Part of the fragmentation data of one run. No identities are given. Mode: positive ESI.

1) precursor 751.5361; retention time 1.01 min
strong (>30%): 751.5317
medium (5-30%): 151.1453 183.0567 237.2139 239.2337 311.2522 313.2920 350.2613 495.2938 497.3058 685.4406 727.4886 749.5122

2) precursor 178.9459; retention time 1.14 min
strong (>30%): 101.0030
medium (5-30%): 55.8903 98.9182 99.9873 100.0756 100.9815 102.0061 102.9983 107.9961 134.9575 137.9995 139.9619 141.0036 144.9252 145.9332 147.0002 162.9742 168.0561

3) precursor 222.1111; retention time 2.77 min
strong (>30%): 222.1106
medium (5-30%): 124.0307 134.9554 135.1154 140.9547 143.9993 148.0419 149.9587 159.9917 162.9706 165.0073 177.0775 178.9455 180.0455 182.9573 183.0596 195.0662 206.1946

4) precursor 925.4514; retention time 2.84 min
strong (>30%): 922.0069 923.0114
medium (5-30%): 140.0701 167.9320 179.0774 215.1200 223.1091 259.9388 393.1974 503.1866 567.0132 569.7367 650.2980 677.9717 691.7432 789.9875 791.0128 809.3941

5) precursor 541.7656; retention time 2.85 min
strong (>30%): 150.0894 453.2236 527.7692 541.7629
medium (5-30%): 112.0755 140.0700 158.0830 243.1129 306.1423 380.1809 381.1878 420.1971 439.2301 439.7289 453.7252 454.2246 463.2209 528.2640

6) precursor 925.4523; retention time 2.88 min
strong (>30%): 922.0078 923.0162
medium (5-30%): 167.0769 195.1218 215.1113 223.1059 275.1497 282.0927 306.1476 389.1854 389.9485 480.1915 570.2484 607.2069 677.9792 808.3693 809.3719 925.4593

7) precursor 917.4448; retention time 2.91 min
strong (>30%): 145.0160 238.9646 243.1138 311.1648 322.1789 469.1863 476.1656 525.9525 533.6347 565.9548 578.1665 633.9982 746.1868 789.9809 812.8460 825.6517 844.9495 914.2143

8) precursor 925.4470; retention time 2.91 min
strong (>30%): 922.0126 923.0132
medium (5-30%): 170.0795 223.1051 224.1105 295.1737 306.1380 599.5411 789.9882
weak (<5%): 187.1255 229.9236 404.1571 504.1692 506.2110 631.3063 809.3318 841.7072 860.8110

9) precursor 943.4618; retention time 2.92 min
strong (>30%): 223.1067 389.1786 407.1945 420.1872 826.3748 925.4462
medium (5-30%): 140.0707 215.1155 243.1096 306.1447 390.1850 421.1934 503.2205 537.2723 538.2674 827.3795 926.4461 927.4481

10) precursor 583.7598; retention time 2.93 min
strong (>30%): 583.7562
medium (5-30%): 151.0941 196.0737 248.0703 366.1603 393.1422 393.6513 413.1530 439.1986 446.9740 491.7040 505.2155 505.7121 526.2584 528.7313 562.7495 567.2265 574.7261

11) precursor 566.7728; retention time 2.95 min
strong (>30%): 112.0747 150.0903 168.0993 215.1142 223.1462 308.1259 330.1316 408.2237 418.6772 420.1919 436.1832 482.2042 491.2043 491.7122 541.7785 555.7821 556.2734 566.7690

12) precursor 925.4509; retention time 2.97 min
strong (>30%): 223.1062 922.0092 923.0066
medium (5-30%): 112.0826 140.0706 166.1007 216.1195 224.1112 306.1427 357.0887 389.1812 390.1877 420.1916 503.2212 592.2393 620.3188 789.9702 808.3691

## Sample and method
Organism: Cyanobacteria
Acquired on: maXis
Preparation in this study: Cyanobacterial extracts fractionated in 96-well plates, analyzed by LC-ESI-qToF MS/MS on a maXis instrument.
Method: LC-ESI-qToF MS/MS, maXis
Data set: Cyanobacteria
